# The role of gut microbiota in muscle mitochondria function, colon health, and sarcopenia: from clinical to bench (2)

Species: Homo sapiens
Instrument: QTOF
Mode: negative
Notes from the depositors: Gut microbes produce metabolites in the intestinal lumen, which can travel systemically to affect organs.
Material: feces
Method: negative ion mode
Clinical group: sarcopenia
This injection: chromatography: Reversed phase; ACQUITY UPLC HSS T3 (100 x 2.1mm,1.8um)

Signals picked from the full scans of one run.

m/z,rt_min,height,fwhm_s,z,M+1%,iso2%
449.172,7.73,1.2e3,4,1,29,41
349.214,7.74,1.1e3,3,-,-,-
376.233,7.74,1.1e3,3,-,-,-
401.264,7.74,9.5e2,5,-,-,-
374.246,7.74,6.2e2,2,-,-,-
437.341,7.75,1.1e3,4,-,-,-
509.255,7.75,6.6e2,6,-,-,-
430.244,7.75,4.4e2,2,-,-,-
634.888,7.75,3.7e2,20,-,-,-
472.311,7.75,3.4e2,2,-,-,-
467.247,7.75,2.9e2,5,-,-,-
650.865,7.75,2.8e2,4,-,-,-
499.329,7.76,7.9e2,3,1,51,-
499.915,7.76,3.3e2,18,-,-,-
449.324,7.77,6.6e2,4,-,-,-
510.305,7.78,3.6e2,3,-,-,-
493.356,7.79,9.5e2,4,-,-,-
496.300,7.79,6.6e2,3,-,-,-
494.361,7.79,6.5e2,3,-,-,-
483.287,7.79,6.2e2,5,-,-,-
423.231,7.80,9.9e2,3,-,-,-
425.229,7.80,3.6e2,2,-,-,-
160.935,7.80,2.6e2,2,-,-,-
311.222,7.81,6.0e2,5,-,-,-
537.330,7.81,2.9e2,2,-,-,-
351.212,7.83,4.8e2,2,-,-,-
349.214,7.84,1.2e3,4,-,-,-
376.233,7.84,8.6e2,3,-,-,-
192.958,7.85,7.2e2,32,-,-,-
97.931,7.86,3.7e2,12,-,-,-
452.218,7.86,2.8e2,6,-,-,-
277.769,7.86,2.8e2,10,-,-,-
195.933,7.86,8.6e2,19,-,-,-
260.946,7.86,3.1e2,9,-,-,-
198.907,7.87,4.7e2,30,-,-,-
415.306,7.87,4.3e2,4,-,-,-
173.012,7.87,3.1e2,20,-,-,-
243.790,7.88,5.3e2,69,-,-,-
211.946,7.89,9.5e2,24,-,-,-
141.017,7.89,9.5e2,27,-,-,-
417.263,7.89,4.6e2,2,-,-,-
101.002,7.90,3.7e2,24,-,-,-
211.000,7.90,3.5e2,7,-,-,-
391.261,7.90,3.5e2,3,-,-,-
210.949,7.91,9.5e2,18,-,-,-
270.974,7.91,3.9e2,19,-,-,-
143.991,7.91,3.2e2,4,-,-,-
189.860,7.93,3.9e2,4,-,-,-
770.860,7.93,2.8e2,5,-,-,-
403.279,7.94,6.0e2,3,-,-,-
222.952,7.95,1.2e3,35,-,-,-
201.025,7.95,5.9e2,34,-,-,-
408.251,7.95,5.0e2,3,-,-,-
194.927,7.95,4.0e2,31,-,-,-
499.915,7.95,3.2e2,16,-,-,-
227.165,7.96,1.4e3,27,-,-,-
450.261,7.96,6.9e2,4,-,-,-
475.212,7.96,5.2e2,8,-,-,-
538.203,7.97,1.1e3,7,1,48,-
241.217,7.99,8.3e2,6,-,-,-
496.220,7.99,3.4e2,4,-,-,-
892.498,7.99,3.4e2,2,-,-,-
102.924,7.99,2.3e2,5,-,-,-
523.238,8.00,7.1e2,5,-,-,-
277.770,8.00,2.7e2,3,-,-,-
311.222,8.01,4.2e2,10,-,-,-
199.902,8.03,6.5e2,24,-,-,-
401.265,8.04,7.0e2,4,-,-,-
375.183,8.04,4.5e2,4,-,-,-
279.767,8.04,2.8e2,8,-,-,-
197.906,8.06,1.3e3,26,-,-,-
145.865,8.06,4.0e2,13,-,-,-
538.326,8.06,3.1e2,11,-,-,-
178.834,8.06,3.4e2,6,-,-,-
143.991,8.06,2.6e2,3,-,-,-
473.287,8.09,7.9e2,6,-,-,-
389.245,8.10,9.9e2,5,-,-,-
416.264,8.10,9.5e2,5,-,-,-
499.308,8.10,7.8e2,8,-,-,-
487.271,8.10,6.6e2,6,-,-,-
555.222,8.10,5.0e2,4,-,-,-
553.128,8.10,3.4e2,3,-,-,-
576.187,8.11,1.0e3,3,1,32,-
573.195,8.11,9.4e2,5,-,-,-
407.326,8.11,6.9e2,3,-,-,-
531.201,8.11,4.8e2,3,-,-,-
511.234,8.11,4.2e2,4,-,-,-
489.214,8.11,4.0e2,2,-,-,-
277.770,8.11,3.7e2,8,-,-,-
454.279,8.12,1.5e3,4,1,31,-
554.122,8.12,1.3e3,4,1,27,29
161.914,8.12,1.2e3,4,-,-,-
884.516,8.12,4.6e2,3,-,-,-
575.191,8.12,3.9e2,3,-,-,-
539.243,8.12,3.5e2,4,-,-,-
552.125,8.13,1.2e3,5,-,-,-
449.243,8.13,1.1e3,5,1,34,-
557.313,8.13,3.6e2,2,-,-,-
351.229,8.14,5.1e2,6,-,-,-
378.249,8.14,4.5e2,2,-,-,-
